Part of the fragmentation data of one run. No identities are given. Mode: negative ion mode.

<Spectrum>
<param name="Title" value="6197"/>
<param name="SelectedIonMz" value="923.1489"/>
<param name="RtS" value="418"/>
<mz_values>154.0692 572.0856 572.1226 582.0431 679.0731 737.2813 737.3271 737.3882 737.4034 923.1463</mz_values>
<intensity_values>6.2 3.1 9.2 3.1 6.2 3.1 15.4 6.2 3.1 100.0</intensity_values>
</Spectrum>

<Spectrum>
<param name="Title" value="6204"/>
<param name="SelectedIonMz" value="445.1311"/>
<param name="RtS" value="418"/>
<mz_values>61.9903 148.0217 154.0603 166.0902 177.0285 179.0421 281.9961</mz_values>
<intensity_values>100.0 15.1 15.1 15.1 15.1 30.1 15.1</intensity_values>
</Spectrum>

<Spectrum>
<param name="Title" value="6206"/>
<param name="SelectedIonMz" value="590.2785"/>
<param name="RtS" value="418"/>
<mz_values>546.2463 590.2750</mz_values>
<intensity_values>50.0 100.0</intensity_values>
</Spectrum>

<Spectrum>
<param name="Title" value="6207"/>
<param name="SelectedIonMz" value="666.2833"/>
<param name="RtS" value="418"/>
<mz_values>207.0347 375.0239 375.0593 400.1864 648.2264</mz_values>
<intensity_values>50.0 50.0 50.0 100.0 50.0</intensity_values>
</Spectrum>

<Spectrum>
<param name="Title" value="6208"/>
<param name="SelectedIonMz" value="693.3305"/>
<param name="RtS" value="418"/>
<mz_values>346.0783 375.0294 648.2514 648.2800 648.3051 666.0487 666.2663 666.2880 666.4005 693.3353</mz_values>
<intensity_values>3.2 3.2 9.7 6.5 6.5 6.5 9.7 3.2 3.2 100.0</intensity_values>
</Spectrum>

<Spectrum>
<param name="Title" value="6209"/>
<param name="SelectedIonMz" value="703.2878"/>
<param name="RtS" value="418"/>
<mz_values>307.1043 373.0510 693.3094 693.3500 694.3346 703.2827</mz_values>
<intensity_values>20.1 20.1 100.0 79.9 20.1 60.3</intensity_values>
</Spectrum>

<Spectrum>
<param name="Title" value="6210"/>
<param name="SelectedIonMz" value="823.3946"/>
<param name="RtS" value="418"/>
<mz_values>693.2983 703.2752 703.3013 823.4054</mz_values>
<intensity_values>13.4 26.8 13.4 100.0</intensity_values>
</Spectrum>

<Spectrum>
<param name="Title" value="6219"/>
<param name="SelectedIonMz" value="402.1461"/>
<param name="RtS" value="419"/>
<mz_values>74.0226 78.9597 100.0391 101.0210 110.0686 141.0572 145.0959 154.0568 163.0960 225.0950</mz_values>
<intensity_values>11.4 11.4 11.4 11.4 11.4 11.4 22.9 34.3 22.9 100.0</intensity_values>
</Spectrum>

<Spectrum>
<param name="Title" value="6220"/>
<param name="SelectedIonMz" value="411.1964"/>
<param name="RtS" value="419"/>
<mz_values>132.0585 145.1060 154.0586 158.1313 176.0427 193.0752 235.0756 247.0828 381.1797 411.1927</mz_values>
<intensity_values>100.0 75.0 75.0 50.0 75.0 50.0 75.0 50.0 75.0 50.0</intensity_values>
</Spectrum>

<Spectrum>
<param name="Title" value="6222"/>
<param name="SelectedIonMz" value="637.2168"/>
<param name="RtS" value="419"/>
<mz_values>89.0269 119.0331 133.0097 142.0485 225.0992 307.1166 308.1147 329.0920 375.0457 637.2190</mz_values>
<intensity_values>9.7 19.4 9.7 9.7 19.4 100.0 19.4 19.4 9.7 38.9</intensity_values>
</Spectrum>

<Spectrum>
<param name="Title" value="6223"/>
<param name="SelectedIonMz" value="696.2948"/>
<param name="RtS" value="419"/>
<mz_values>114.0174 307.1092 375.0403 391.3782 475.1724 475.1969 476.2174 576.9855 666.2844 696.2946</mz_values>
<intensity_values>7.9 31.6 15.8 7.9 7.9 51.3 7.9 7.9 15.8 100.0</intensity_values>
</Spectrum>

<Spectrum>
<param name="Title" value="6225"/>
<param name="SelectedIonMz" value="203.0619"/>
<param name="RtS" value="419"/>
<mz_values>113.0696</mz_values>
<intensity_values>100.0</intensity_values>
</Spectrum>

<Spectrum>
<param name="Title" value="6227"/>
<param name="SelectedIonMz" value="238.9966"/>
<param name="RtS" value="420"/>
<mz_values>59.0112 61.9892 78.9622 87.0126 93.0433 110.0716 120.9726 137.0393 148.9617 154.0638</mz_values>
<intensity_values>80.0 80.0 100.0 40.0 40.0 40.0 40.0 80.0 40.0 100.0</intensity_values>
</Spectrum>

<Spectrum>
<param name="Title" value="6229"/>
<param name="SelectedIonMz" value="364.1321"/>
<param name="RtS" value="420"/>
<mz_values>74.0262 102.0532 118.0464 123.0524 125.0682 128.0383 141.0705 159.0781 185.0595 227.9648</mz_values>
<intensity_values>88.6 35.4 35.4 35.4 35.4 100.0 94.9 35.4 35.4 35.4</intensity_values>
</Spectrum>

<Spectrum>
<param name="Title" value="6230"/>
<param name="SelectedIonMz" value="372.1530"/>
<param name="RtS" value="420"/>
<mz_values>59.0122 75.0063 247.0277 247.0409</mz_values>
<intensity_values>50.0 50.0 100.0 50.0</intensity_values>
</Spectrum>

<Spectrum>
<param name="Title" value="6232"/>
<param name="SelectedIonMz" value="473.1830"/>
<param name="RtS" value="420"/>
<mz_values>128.0383 144.0771 154.0638 179.0515 201.1333 225.0992 269.0616 284.1357 302.9839 429.2345</mz_values>
<intensity_values>25.0 50.0 50.0 25.0 25.0 25.0 25.0 25.0 25.0 100.0</intensity_values>
</Spectrum>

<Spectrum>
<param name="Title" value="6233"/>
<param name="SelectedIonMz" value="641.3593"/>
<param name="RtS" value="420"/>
<mz_values>95.9788 280.0270 429.2258 473.2661 597.3149 611.3285 623.3241</mz_values>
<intensity_values>100.0 50.0 50.0 50.0 50.0 100.0 50.0</intensity_values>
</Spectrum>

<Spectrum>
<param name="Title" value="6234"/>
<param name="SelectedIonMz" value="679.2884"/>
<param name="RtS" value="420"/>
<mz_values>547.1993 555.9874 578.2520 591.2349 605.2361 635.2627 636.2547 641.3439 649.2751 679.2849</mz_values>
<intensity_values>1.7 1.7 2.5 6.6 1.7 23.7 2.5 1.7 2.5 100.0</intensity_values>
</Spectrum>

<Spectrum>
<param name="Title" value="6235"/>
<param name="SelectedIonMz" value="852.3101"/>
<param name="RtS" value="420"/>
<mz_values>258.0331 307.1167 307.1339 405.0895 561.1313 635.2627 635.2839 641.3795 679.2995 852.3105</mz_values>
<intensity_values>5.7 100.0 17.1 5.7 11.5 17.2 11.5 11.5 76.8 17.2</intensity_values>
</Spectrum>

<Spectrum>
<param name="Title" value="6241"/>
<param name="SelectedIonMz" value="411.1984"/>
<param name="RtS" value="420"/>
<mz_values>59.0122 78.9572 115.0460 134.0457 145.0925 193.0752 221.1429 238.1687 329.0972 381.1797</mz_values>
<intensity_values>25.0 100.0 25.0 50.0 50.0 50.0 50.0 50.0 50.0 75.0</intensity_values>
</Spectrum>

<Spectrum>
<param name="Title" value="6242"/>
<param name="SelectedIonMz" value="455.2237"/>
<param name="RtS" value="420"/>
<mz_values>78.9535 96.9711 112.0410 127.0481 132.0570 134.0424 145.0570 199.0067 213.0154 455.2258</mz_values>
<intensity_values>33.3 66.7 33.3 33.3 33.3 33.3 33.3 66.7 66.7 100.0</intensity_values>
</Spectrum>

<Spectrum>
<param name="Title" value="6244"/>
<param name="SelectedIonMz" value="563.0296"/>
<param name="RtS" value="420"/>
<mz_values>158.9275 211.0389 228.0625 272.0756 272.9594 318.9623 328.1190 372.1506 384.9777 492.1805</mz_values>
<intensity_values>30.4 50.7 40.6 30.4 30.4 50.7 94.9 99.3 100.0 61.6</intensity_values>
</Spectrum>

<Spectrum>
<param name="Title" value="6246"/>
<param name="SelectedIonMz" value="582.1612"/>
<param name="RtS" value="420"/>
<mz_values>179.0496 221.0614 251.0679 280.0223 281.0861 307.1118 341.0985 383.1162 443.1413 580.2338</mz_values>
<intensity_values>80.0 20.0 20.0 40.0 100.0 20.0 80.0 60.0 60.0 40.0</intensity_values>
</Spectrum>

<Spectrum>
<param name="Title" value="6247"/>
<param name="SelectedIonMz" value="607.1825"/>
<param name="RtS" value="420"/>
<mz_values>61.9892 179.0496 281.0861 341.1011 383.1053 383.1217 425.1367 443.1353 607.1804</mz_values>
<intensity_values>100.0 3.9 3.9 5.9 3.9 3.9 3.9 7.8 7.8</intensity_values>
</Spectrum>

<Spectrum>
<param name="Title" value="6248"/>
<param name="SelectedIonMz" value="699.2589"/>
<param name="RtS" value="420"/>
<mz_values>154.0673 179.0515 225.0929 281.0837 341.1115 341.1219 383.1107 425.1251 443.1147 655.2609</mz_values>
<intensity_values>60.0 40.0 20.0 60.0 100.0 40.0 40.0 40.0 40.0 40.0</intensity_values>
</Spectrum>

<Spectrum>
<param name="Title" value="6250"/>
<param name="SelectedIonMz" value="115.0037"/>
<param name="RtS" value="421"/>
<mz_values>97.9254</mz_values>
<intensity_values>100.0</intensity_values>
</Spectrum>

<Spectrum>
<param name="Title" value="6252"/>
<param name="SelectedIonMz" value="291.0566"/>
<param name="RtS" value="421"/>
<mz_values>109.0377 150.0200 207.0448</mz_values>
<intensity_values>33.3 33.3 100.0</intensity_values>
</Spectrum>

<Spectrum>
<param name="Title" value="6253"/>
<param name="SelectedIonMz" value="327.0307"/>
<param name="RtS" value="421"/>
<mz_values>74.0056 78.9610 100.0391 115.0068 120.0163 130.0511 144.0282 159.0072 207.0388 208.0347</mz_values>
<intensity_values>60.0 20.0 60.0 60.0 40.0 100.0 20.0 40.0 40.0 40.0</intensity_values>
</Spectrum>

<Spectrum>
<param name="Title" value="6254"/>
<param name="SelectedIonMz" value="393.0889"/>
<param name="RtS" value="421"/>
<mz_values>59.0122 115.0052 119.0331 139.0898 154.0586 159.0019 217.0621</mz_values>
<intensity_values>50.0 25.0 25.0 75.0 25.0 25.0 100.0</intensity_values>
</Spectrum>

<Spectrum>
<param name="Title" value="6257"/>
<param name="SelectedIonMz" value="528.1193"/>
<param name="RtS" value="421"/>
<mz_values>78.9560 131.0448 154.0690 171.0009 258.0353 269.0662 280.0222 325.1554 413.2524 424.0740</mz_values>
<intensity_values>13.1 8.7 8.7 13.1 17.5 13.1 100.0 8.7 8.7 8.7</intensity_values>
</Spectrum>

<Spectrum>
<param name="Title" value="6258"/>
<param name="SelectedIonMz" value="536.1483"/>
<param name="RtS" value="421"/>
<mz_values>61.9881 111.9994 112.9307 258.0331 280.0269 285.1218 296.1259 492.1773 492.1992 536.1490</mz_values>
<intensity_values>100.0 25.0 25.0 50.0 50.0 50.0 50.0 75.0 50.0 50.0</intensity_values>
</Spectrum>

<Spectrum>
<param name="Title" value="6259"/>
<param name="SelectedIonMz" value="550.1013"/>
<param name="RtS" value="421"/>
<mz_values>128.0335 171.0046 247.0895 254.0825 258.0353 269.0754 280.0222 301.9794 352.9820 386.0812</mz_values>
<intensity_values>5.4 81.7 5.4 10.8 100.0 5.4 5.4 5.4 5.4 5.4</intensity_values>
</Spectrum>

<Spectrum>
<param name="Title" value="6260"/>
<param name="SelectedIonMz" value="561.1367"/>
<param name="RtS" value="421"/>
<mz_values>170.9991 207.0408 225.0486 258.0353 269.0777 473.0826 517.1152 517.2398 518.1126 561.1412</mz_values>
<intensity_values>9.0 18.0 35.0 64.9 100.0 9.0 22.5 13.5 9.0 76.8</intensity_values>
</Spectrum>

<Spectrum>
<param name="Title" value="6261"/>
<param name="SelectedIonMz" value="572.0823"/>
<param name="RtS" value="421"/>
<mz_values>207.0388 225.0570 258.0443 269.0754 280.0152 408.1638 441.0288 485.0430 528.0363 528.0556</mz_values>
<intensity_values>22.6 45.2 22.6 100.0 56.5 45.2 45.2 33.9 45.2 56.2</intensity_values>
</Spectrum>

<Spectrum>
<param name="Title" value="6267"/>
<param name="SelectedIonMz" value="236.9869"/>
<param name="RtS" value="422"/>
<mz_values>42.0030 42.9988 102.9651 115.0007 120.9756 138.9854 145.0637 174.9705 174.9779</mz_values>
<intensity_values>3.6 100.0 3.6 3.6 23.3 25.4 3.6 7.2 3.6</intensity_values>
</Spectrum>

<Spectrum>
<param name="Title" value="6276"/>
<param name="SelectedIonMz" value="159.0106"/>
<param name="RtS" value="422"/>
<mz_values>59.0187 99.9267</mz_values>
<intensity_values>100.0 50.0</intensity_values>
</Spectrum>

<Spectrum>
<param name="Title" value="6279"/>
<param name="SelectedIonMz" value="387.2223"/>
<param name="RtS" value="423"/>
<mz_values>59.0122 73.0406 78.9535 88.0392 118.0479 128.0319 145.0993 210.0968 233.1535 258.1820</mz_values>
<intensity_values>50.0 100.0 50.0 100.0 100.0 100.0 100.0 100.0 100.0 100.0</intensity_values>
</Spectrum>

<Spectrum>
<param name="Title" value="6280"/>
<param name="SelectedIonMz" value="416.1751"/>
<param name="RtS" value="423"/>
<mz_values>143.0417 198.0900 225.0443 231.9836 416.1797</mz_values>
<intensity_values>50.0 50.0 50.0 50.0 100.0</intensity_values>
</Spectrum>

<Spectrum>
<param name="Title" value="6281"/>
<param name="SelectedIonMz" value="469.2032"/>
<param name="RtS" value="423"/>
<mz_values>96.0104 128.0319 140.0377 181.0595 209.1041 225.0486 227.1148 227.1233 228.1006 354.1445</mz_values>
<intensity_values>50.0 25.0 25.0 25.0 25.0 50.0 100.0 25.0 25.0 50.0</intensity_values>
</Spectrum>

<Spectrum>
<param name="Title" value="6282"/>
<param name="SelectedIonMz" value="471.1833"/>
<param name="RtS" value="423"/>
<mz_values>96.0090 154.0620 155.0683 189.0779 190.0626 234.0534 251.0811 334.1224 351.1469 471.1835</mz_values>
<intensity_values>6.1 100.0 4.5 4.5 13.3 4.5 43.2 6.1 28.9 20.6</intensity_values>
</Spectrum>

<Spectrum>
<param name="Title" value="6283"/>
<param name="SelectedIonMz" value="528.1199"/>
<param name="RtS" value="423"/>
<mz_values>154.0603 171.0082 190.0588 251.0745 258.0398 269.0800 279.9987 280.0245 351.1338 471.1713</mz_values>
<intensity_values>80.6 25.2 16.8 25.2 58.8 25.2 16.8 100.0 16.8 16.8</intensity_values>
</Spectrum>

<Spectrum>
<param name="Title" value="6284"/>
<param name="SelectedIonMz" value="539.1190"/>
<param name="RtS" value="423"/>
<mz_values>128.0351 171.0137 185.0537 229.0842 247.0894 258.0375 269.0708 280.0198 479.0395 528.2816</mz_values>
<intensity_values>44.7 44.7 59.6 29.8 100.0 59.6 44.7 44.7 29.8 29.8</intensity_values>
</Spectrum>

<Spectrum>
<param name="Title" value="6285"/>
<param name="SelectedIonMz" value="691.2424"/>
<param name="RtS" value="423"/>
<mz_values>171.0027 185.0498 195.0286 247.0806 247.0938 269.0708 421.1564 443.1234 587.0090</mz_values>
<intensity_values>50.0 50.0 50.0 50.0 50.0 100.0 100.0 50.0 50.0</intensity_values>
</Spectrum>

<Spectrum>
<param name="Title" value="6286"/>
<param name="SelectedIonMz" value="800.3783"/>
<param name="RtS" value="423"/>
<mz_values>247.0916 269.0731 421.1622 552.1637 627.3049 671.3499 756.3607 756.3917 797.8541 800.3684</mz_values>
<intensity_values>6.4 3.2 3.2 3.2 3.2 3.2 9.6 3.2 6.4 100.0</intensity_values>
</Spectrum>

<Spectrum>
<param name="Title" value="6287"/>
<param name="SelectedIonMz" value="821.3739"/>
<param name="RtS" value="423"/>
<mz_values>247.1027 328.0324 600.2786 800.3127 800.3923 801.3625 821.3663</mz_values>
<intensity_values>11.2 5.6 11.2 11.2 22.4 5.6 100.0</intensity_values>
</Spectrum>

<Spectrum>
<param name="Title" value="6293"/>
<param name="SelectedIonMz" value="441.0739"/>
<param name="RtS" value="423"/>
<mz_values>74.0237 112.9366 143.0466 171.0357 171.0449 231.0598 255.0867 265.0545 272.0962 306.0707</mz_values>
<intensity_values>25.0 25.0 100.0 50.0 75.0 75.0 50.0 50.0 50.0 50.0</intensity_values>
</Spectrum>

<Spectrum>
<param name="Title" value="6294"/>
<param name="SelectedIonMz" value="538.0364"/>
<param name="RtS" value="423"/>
<mz_values>128.0366 143.0399 150.0388 171.0063 171.0394 231.0619 247.0915 247.1003 306.0732 344.0422</mz_values>
<intensity_values>100.0 50.0 50.0 50.0 50.0 50.0 50.0 50.0 50.0 100.0</intensity_values>
</Spectrum>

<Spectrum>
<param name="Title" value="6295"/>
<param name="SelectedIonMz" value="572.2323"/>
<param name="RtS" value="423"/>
<mz_values>119.0392 211.0836 280.0197 291.0624 308.0948 352.1190 408.1663 528.0552 528.2103 572.2258</mz_values>
<intensity_values>9.9 9.9 14.9 19.8 24.8 14.9 100.0 33.4 40.7 69.3</intensity_values>
</Spectrum>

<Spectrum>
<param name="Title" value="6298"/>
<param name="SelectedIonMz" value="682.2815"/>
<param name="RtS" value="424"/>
<mz_values>337.0283 375.0264 461.1808 461.2140 570.0967 629.0302 650.0338 650.0553 672.0269 672.0852</mz_values>
<intensity_values>13.5 13.5 100.0 13.5 13.5 13.5 27.0 27.0 40.5 27.0</intensity_values>
</Spectrum>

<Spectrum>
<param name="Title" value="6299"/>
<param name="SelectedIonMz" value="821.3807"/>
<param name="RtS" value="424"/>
<mz_values>461.1747 600.2610 600.3058 601.0669 672.0378 682.2575 706.3112</mz_values>
<intensity_values>100.0 100.0 50.0 50.0 100.0 100.0 50.0</intensity_values>
</Spectrum>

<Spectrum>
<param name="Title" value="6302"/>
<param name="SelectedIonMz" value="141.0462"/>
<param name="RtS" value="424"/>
<mz_values>59.0154</mz_values>
<intensity_values>100.0</intensity_values>
</Spectrum>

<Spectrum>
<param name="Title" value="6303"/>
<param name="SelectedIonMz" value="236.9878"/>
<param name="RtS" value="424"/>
<mz_values>43.0006 43.9260 59.0176 71.0157 102.9636 120.9756 130.9836 138.9870 174.9704</mz_values>
<intensity_values>100.0 3.8 18.9 3.8 3.8 35.8 3.8 32.0 11.3</intensity_values>
</Spectrum>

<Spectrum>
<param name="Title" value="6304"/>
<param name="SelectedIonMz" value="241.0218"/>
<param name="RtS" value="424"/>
<mz_values>59.0133 72.0043 78.9597 99.0381 120.9771 125.0492 130.0542 138.9870 143.0668</mz_values>
<intensity_values>33.3 33.3 66.7 66.7 66.7 33.3 33.3 100.0 100.0</intensity_values>
</Spectrum>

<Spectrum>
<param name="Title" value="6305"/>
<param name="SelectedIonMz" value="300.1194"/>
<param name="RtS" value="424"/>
<mz_values>78.9609 113.0307 130.0542 143.0617 144.0753 153.0694 168.0316 171.0780 182.0875 185.0631</mz_values>
<intensity_values>100.0 50.0 100.0 50.0 50.0 50.0 50.0 100.0 50.0 50.0</intensity_values>
</Spectrum>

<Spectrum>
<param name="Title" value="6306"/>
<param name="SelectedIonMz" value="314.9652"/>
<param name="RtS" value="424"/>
<mz_values>114.0518 150.0182 174.9648 180.9441 185.0440 198.9590 207.0669 227.0702 255.2394 271.0472</mz_values>
<intensity_values>6.0 6.0 6.0 12.0 6.0 100.0 12.0 6.0 6.0 24.0</intensity_values>
</Spectrum>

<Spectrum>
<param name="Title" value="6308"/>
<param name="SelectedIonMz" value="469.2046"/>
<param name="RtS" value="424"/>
<mz_values>111.0170 151.0474 183.0425 185.0631 203.0668 225.0463 227.1062 227.1189 243.0266 257.1285</mz_values>
<intensity_values>33.3 33.3 66.7 33.3 33.3 100.0 66.7 100.0 66.7 66.7</intensity_values>
</Spectrum>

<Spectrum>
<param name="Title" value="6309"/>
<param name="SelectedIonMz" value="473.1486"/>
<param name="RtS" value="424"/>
<mz_values>128.0398 154.0620 155.0594 181.0537 181.0650 185.0555 207.0386 225.0463 226.0571 269.0683</mz_values>
<intensity_values>6.2 4.1 4.1 4.1 4.1 4.1 8.2 100.0 4.1 19.9</intensity_values>
</Spectrum>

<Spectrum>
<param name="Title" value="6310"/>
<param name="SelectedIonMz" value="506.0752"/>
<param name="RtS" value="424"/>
<mz_values>78.9572 78.9659 128.0350 154.0620 171.0081 207.0305 225.0484 226.0593 258.0329 269.0706</mz_values>
<intensity_values>10.0 10.0 10.0 10.0 49.8 19.9 100.0 10.0 39.8 19.9</intensity_values>
</Spectrum>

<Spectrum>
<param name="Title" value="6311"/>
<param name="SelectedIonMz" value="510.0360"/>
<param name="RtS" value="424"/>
<mz_values>170.9916 171.0044 225.0421 225.0548 286.0975 288.9448 306.9662 510.0393</mz_values>
<intensity_values>33.3 100.0 33.3 33.3 33.3 66.7 33.3 100.0</intensity_values>
</Spectrum>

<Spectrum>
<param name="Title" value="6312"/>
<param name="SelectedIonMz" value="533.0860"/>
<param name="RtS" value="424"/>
<mz_values>207.0285 207.0487 225.0274 225.0463 269.0706 285.0457 326.0400 413.1893 471.0338 473.0945</mz_values>
<intensity_values>20.0 20.0 20.0 100.0 100.0 20.0 20.0 20.0 20.0 20.0</intensity_values>
</Spectrum>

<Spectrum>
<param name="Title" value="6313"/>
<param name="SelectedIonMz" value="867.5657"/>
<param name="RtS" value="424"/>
<mz_values>225.0505 533.0265 823.5580 864.8177 867.5637</mz_values>
<intensity_values>12.5 12.5 12.5 6.2 100.0</intensity_values>
</Spectrum>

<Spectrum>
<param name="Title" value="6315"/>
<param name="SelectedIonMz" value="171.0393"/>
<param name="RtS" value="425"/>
<mz_values>78.9609 84.0137</mz_values>
<intensity_values>100.0 66.7</intensity_values>
</Spectrum>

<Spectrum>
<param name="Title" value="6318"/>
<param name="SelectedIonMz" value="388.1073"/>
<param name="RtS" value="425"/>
<mz_values>96.0021 128.0350 130.0910 133.0145 141.0687 143.0500 145.0941 158.0164 254.0711 255.0800</mz_values>
<intensity_values>25.0 100.0 50.0 50.0 75.0 75.0 50.0 50.0 75.0 75.0</intensity_values>
</Spectrum>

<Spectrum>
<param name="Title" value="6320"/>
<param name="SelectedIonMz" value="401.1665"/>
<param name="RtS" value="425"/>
<mz_values>114.9976 127.0480 128.0350 128.0429 132.0358 145.0552 154.0672 225.0421 241.1268 357.1280</mz_values>
<intensity_values>50.0 50.0 100.0 50.0 50.0 50.0 100.0 100.0 100.0 100.0</intensity_values>
</Spectrum>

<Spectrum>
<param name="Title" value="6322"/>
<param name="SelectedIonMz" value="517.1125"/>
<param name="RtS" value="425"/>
<mz_values>96.9696 128.0270 128.0382 185.0574 207.0406 225.0484 269.0199 269.0683 455.0845 473.0793</mz_values>
<intensity_values>4.8 4.8 4.8 19.1 19.1 100.0 14.3 54.2 9.6 9.6</intensity_values>
</Spectrum>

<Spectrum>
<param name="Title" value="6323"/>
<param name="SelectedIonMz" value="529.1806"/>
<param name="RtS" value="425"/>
<mz_values>128.0366 167.0458 225.0569 269.0752 300.1117 442.0294 443.1527 443.1675 454.1558 485.2685</mz_values>
<intensity_values>65.1 32.6 48.8 32.6 100.0 32.6 32.6 32.6 48.8 48.8</intensity_values>
</Spectrum>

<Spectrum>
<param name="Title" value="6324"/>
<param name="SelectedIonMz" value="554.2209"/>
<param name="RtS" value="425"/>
<mz_values>128.0366 142.0484 153.0625 171.0798 226.0571 300.1117 365.0016 461.1657 473.0579 510.2900</mz_values>
<intensity_values>33.3 33.3 33.3 100.0 33.3 66.7 33.3 33.3 33.3 33.3</intensity_values>
</Spectrum>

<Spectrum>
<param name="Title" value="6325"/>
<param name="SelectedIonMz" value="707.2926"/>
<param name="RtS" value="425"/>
<mz_values>459.0529 554.1793 554.2223 554.2950 572.0678 663.2444 663.2769</mz_values>
<intensity_values>40.0 20.0 100.0 20.0 20.0 20.0 60.0</intensity_values>
</Spectrum>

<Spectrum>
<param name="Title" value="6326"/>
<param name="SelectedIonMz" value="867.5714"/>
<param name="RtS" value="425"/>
<mz_values>554.2123 707.2862 823.5258 867.5678</mz_values>
<intensity_values>4.9 9.7 4.9 100.0</intensity_values>
</Spectrum>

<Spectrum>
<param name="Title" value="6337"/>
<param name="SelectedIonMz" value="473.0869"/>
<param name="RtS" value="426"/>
<mz_values>128.0318 181.0594 185.0631 203.0788 207.0366 225.0547 226.0508 269.0222 269.0706 473.0823</mz_values>
<intensity_values>6.3 8.4 6.3 4.2 10.5 100.0 6.3 6.3 8.4 8.4</intensity_values>
</Spectrum>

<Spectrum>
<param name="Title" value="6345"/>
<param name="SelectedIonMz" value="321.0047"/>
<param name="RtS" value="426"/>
<mz_values>59.0122 78.9597 96.9697 100.0433 101.0224 125.0383 128.0287 128.0414 175.0169 187.0527</mz_values>
<intensity_values>11.3 100.0 11.3 16.9 5.6 11.3 5.6 5.6 11.3 11.3</intensity_values>
</Spectrum>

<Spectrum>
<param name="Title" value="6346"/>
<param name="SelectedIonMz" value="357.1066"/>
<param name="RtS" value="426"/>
<mz_values>59.0144 75.0111 96.9655 113.0352 128.0287 128.0398 143.0467 145.0586 179.0439 357.1042</mz_values>
<intensity_values>66.7 33.3 33.3 33.3 33.3 33.3 33.3 33.3 66.7 100.0</intensity_values>
</Spectrum>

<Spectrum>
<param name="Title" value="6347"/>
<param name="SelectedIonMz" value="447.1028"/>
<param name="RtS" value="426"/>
<mz_values>78.9597 127.0496 243.0289</mz_values>
<intensity_values>43.8 4.8 100.0</intensity_values>
</Spectrum>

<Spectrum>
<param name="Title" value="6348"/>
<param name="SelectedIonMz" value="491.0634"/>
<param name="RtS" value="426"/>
<mz_values>78.9597 225.0528 242.2672 243.0004 243.0289 243.0968 308.9686 308.9859 318.0895 326.9872</mz_values>
<intensity_values>44.8 27.9 5.6 5.6 100.0 5.6 16.7 11.2 5.6 16.7</intensity_values>
</Spectrum>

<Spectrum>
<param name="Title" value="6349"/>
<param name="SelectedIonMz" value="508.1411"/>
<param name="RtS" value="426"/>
<mz_values>78.9585 145.0654 171.0027 225.0464 243.0201 243.0355 243.0902 243.1078 244.0354 508.1341</mz_values>
<intensity_values>12.3 6.1 100.0 12.3 40.1 24.6 6.1 6.1 6.1 12.3</intensity_values>
</Spectrum>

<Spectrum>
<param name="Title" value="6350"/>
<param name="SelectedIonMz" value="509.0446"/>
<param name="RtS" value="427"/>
<mz_values>78.9597 171.0082 172.0037 243.0267 243.0946 265.0752 344.9760 359.0959 419.0828 422.1576</mz_values>
<intensity_values>31.8 53.0 10.6 100.0 21.2 10.6 31.8 10.6 10.6 10.6</intensity_values>
</Spectrum>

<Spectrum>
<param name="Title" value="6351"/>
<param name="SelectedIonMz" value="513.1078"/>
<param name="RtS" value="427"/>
<mz_values>134.0472 171.0155 206.0472 225.0506 243.0333 243.0815 247.0850 265.0729 269.0108 269.0731</mz_values>
<intensity_values>20.0 20.0 20.0 60.0 80.0 20.0 20.0 40.0 40.0 100.0</intensity_values>
</Spectrum>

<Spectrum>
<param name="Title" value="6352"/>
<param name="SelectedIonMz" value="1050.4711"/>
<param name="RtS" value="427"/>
<mz_values>128.0335 225.0528 243.0267 269.0569 1050.4623</mz_values>
<intensity_values>4.7 4.7 14.2 4.7 100.0</intensity_values>
</Spectrum>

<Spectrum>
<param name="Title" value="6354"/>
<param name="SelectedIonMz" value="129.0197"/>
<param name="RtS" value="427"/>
<mz_values>85.0317</mz_values>
<intensity_values>100.0</intensity_values>
</Spectrum>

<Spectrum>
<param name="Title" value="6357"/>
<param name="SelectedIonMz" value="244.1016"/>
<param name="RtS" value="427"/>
<mz_values>59.0144 71.0252 78.9622 79.9592 82.0280 88.0392 96.9697 114.0594 115.0580 233.1557</mz_values>
<intensity_values>3.8 3.8 100.0 3.8 3.8 19.2 11.5 19.2 7.7 11.5</intensity_values>
</Spectrum>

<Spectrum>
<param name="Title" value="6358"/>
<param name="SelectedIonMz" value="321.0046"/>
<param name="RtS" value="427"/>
<mz_values>59.0165 78.9572 89.0229 96.9697 100.0433 101.0210 114.0594 125.0257 156.9303 284.9888</mz_values>
<intensity_values>16.4 100.0 10.9 16.4 16.4 10.9 5.5 5.5 5.5 10.9</intensity_values>
</Spectrum>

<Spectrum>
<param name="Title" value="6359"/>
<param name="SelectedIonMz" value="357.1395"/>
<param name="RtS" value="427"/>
<mz_values>42.0021 59.0133 75.0087 78.9597 88.0366 101.0168 171.0762 187.0719 187.0853 225.0485</mz_values>
<intensity_values>33.3 66.7 100.0 66.7 33.3 33.3 66.7 66.7 66.7 66.7</intensity_values>
</Spectrum>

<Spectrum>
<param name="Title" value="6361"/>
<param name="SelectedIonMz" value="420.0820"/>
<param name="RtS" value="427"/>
<mz_values>78.9622 96.0104 128.0335 154.0655 179.0439 202.0670 241.1138 243.0245 299.0904 300.1167</mz_values>
<intensity_values>40.0 80.0 40.0 40.0 100.0 60.0 40.0 40.0 40.0 40.0</intensity_values>
</Spectrum>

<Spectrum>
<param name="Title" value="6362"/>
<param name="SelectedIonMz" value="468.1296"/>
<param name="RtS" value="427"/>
<mz_values>78.9647 164.0250 185.0536 186.0585 225.0422 243.0245 249.0901 293.0749 339.0746 406.1251</mz_values>
<intensity_values>49.2 32.8 32.8 32.8 82.0 82.0 32.8 32.8 100.0 32.8</intensity_values>
</Spectrum>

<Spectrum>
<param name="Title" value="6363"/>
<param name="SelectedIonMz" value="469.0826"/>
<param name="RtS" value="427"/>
<mz_values>78.9597 128.0350 141.0638 185.0575 203.0609 207.0509 225.0464 231.0813 243.0311 340.0818</mz_values>
<intensity_values>13.8 18.4 4.6 22.9 9.2 9.2 100.0 9.2 59.0 9.2</intensity_values>
</Spectrum>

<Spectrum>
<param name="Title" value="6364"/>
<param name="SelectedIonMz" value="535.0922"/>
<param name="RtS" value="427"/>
<mz_values>78.9572 128.0335 225.0422 225.0654 226.0573 243.0355 243.0946 270.1413 309.0180 371.0237</mz_values>
<intensity_values>25.0 25.0 75.0 50.0 25.0 100.0 25.0 25.0 25.0 25.0</intensity_values>
</Spectrum>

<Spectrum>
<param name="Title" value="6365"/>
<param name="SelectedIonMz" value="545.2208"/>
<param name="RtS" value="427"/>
<mz_values>96.0104 179.0477 202.0670 209.1082 225.0485 227.1106 243.0333 299.0807 381.9618 545.2221</mz_values>
<intensity_values>50.6 16.9 33.7 16.9 16.9 16.9 33.7 100.0 33.7 33.7</intensity_values>
</Spectrum>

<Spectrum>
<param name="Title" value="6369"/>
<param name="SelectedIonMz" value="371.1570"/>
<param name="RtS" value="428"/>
<mz_values>88.0418 114.0533 128.0366 154.0602 170.0888 171.0835 180.0304 180.1171 259.0202 327.1701</mz_values>
<intensity_values>66.7 33.3 66.7 33.3 33.3 66.7 33.3 33.3 100.0 66.7</intensity_values>
</Spectrum>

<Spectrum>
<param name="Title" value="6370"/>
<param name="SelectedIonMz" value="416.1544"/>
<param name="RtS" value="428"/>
<mz_values>59.0133 113.0352 114.0233 128.0350 187.0737 188.0648 225.0463 302.1062</mz_values>
<intensity_values>100.0 50.0 50.0 50.0 50.0 50.0 50.0 50.0</intensity_values>
</Spectrum>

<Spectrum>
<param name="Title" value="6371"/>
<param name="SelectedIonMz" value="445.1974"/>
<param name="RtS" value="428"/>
<mz_values>128.0318 141.0654 196.0601 212.0995 213.0870 241.0264 265.0064 265.0774 298.1432 409.1662</mz_values>
<intensity_values>50.0 50.0 50.0 50.0 50.0 100.0 50.0 50.0 50.0 50.0</intensity_values>
</Spectrum>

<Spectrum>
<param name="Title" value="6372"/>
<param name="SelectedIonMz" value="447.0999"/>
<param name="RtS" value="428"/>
<mz_values>78.9584 96.0117 128.0334 141.0638 179.0420 185.0555 225.0463 242.2671 243.0266 243.0879</mz_values>
<intensity_values>41.3 3.7 3.7 3.7 7.3 3.7 3.7 3.7 100.0 3.7</intensity_values>
</Spectrum>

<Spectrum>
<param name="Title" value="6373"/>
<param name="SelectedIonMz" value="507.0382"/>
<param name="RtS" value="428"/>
<mz_values>78.9584 128.0223 171.0081 185.0593 225.0463 243.0332 331.1086 331.1265 342.9640</mz_values>
<intensity_values>23.1 11.6 11.6 11.6 11.6 100.0 11.6 11.6 11.6</intensity_values>
</Spectrum>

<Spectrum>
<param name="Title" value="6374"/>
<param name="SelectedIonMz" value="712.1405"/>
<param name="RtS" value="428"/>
<mz_values>243.0222 243.0310 447.1698 468.0317 491.1768 680.0718 694.2638 712.1451</mz_values>
<intensity_values>21.2 21.2 10.6 10.6 10.6 10.6 10.6 100.0</intensity_values>
</Spectrum>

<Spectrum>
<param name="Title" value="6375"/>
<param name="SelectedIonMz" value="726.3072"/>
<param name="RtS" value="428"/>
<mz_values>182.0173 243.0178 461.1808 478.1631 505.1924 625.2580 682.2759 682.2943 682.3126 726.3063</mz_values>
<intensity_values>13.4 13.4 13.4 13.4 13.4 26.8 40.1 26.8 13.4 100.0</intensity_values>
</Spectrum>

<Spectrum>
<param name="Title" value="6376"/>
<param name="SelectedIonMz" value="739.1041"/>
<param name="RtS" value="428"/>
<mz_values>243.0244 243.0967 461.1778 473.0823 491.0679 575.0123 575.0359 679.0279 712.3813 739.1125</mz_values>
<intensity_values>100.0 50.0 25.0 100.0 75.0 25.0 100.0 25.0 25.0 75.0</intensity_values>
</Spectrum>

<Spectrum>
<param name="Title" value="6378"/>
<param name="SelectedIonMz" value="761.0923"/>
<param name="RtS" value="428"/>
<mz_values>203.0668 513.0552 517.1116 517.1276 606.0170 743.0563 743.1290 748.2323 761.0977</mz_values>
<intensity_values>66.6 33.3 66.6 33.3 33.3 33.3 33.3 33.3 100.0</intensity_values>
</Spectrum>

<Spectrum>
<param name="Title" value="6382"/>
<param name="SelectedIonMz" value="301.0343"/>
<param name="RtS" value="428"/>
<mz_values>74.0249 78.9584 120.9678 128.0223 128.0334 128.0414 141.0621 185.0612 193.0672 241.0046</mz_values>
<intensity_values>50.0 100.0 50.0 50.0 50.0 50.0 50.0 100.0 50.0 100.0</intensity_values>
</Spectrum>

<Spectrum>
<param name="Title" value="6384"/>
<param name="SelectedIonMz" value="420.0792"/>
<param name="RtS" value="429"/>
<mz_values>58.0276 78.9572 78.9622 96.0117 104.0329 151.0560 154.0532 179.0438 243.0288 299.0781</mz_values>
<intensity_values>20.0 80.0 60.0 100.0 20.0 20.0 40.0 80.0 80.0 40.0</intensity_values>
</Spectrum>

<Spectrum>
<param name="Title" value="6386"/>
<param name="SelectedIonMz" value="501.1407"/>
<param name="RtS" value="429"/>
<mz_values>96.0048 171.0063 179.0420 179.0551 197.0608 219.0456 225.0484 283.1060 337.1521 386.1610</mz_values>
<intensity_values>66.7 33.3 100.0 66.7 33.3 66.7 33.3 33.3 33.3 33.3</intensity_values>
</Spectrum>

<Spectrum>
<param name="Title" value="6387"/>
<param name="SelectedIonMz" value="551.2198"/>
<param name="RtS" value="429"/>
<mz_values>78.9622 88.0418 88.0497 113.0367 185.0631 196.0679 243.0288 285.1097 285.1239 551.2195</mz_values>
<intensity_values>22.9 30.5 15.2 22.9 30.5 22.9 38.1 30.5 100.0 84.2</intensity_values>
</Spectrum>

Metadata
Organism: Homo sapiens
Acquired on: ABI Sciex 6600 TripleTOF
Sample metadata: strain: PLC/PRF/5 (PLC) hepatocellular carcinoma cell line; material: Cultured cells; genotype: wild type; chromatography: HILIC; ACQUITY UPLC BEH Amide (100 x 2.1mm,1.7um)
Study: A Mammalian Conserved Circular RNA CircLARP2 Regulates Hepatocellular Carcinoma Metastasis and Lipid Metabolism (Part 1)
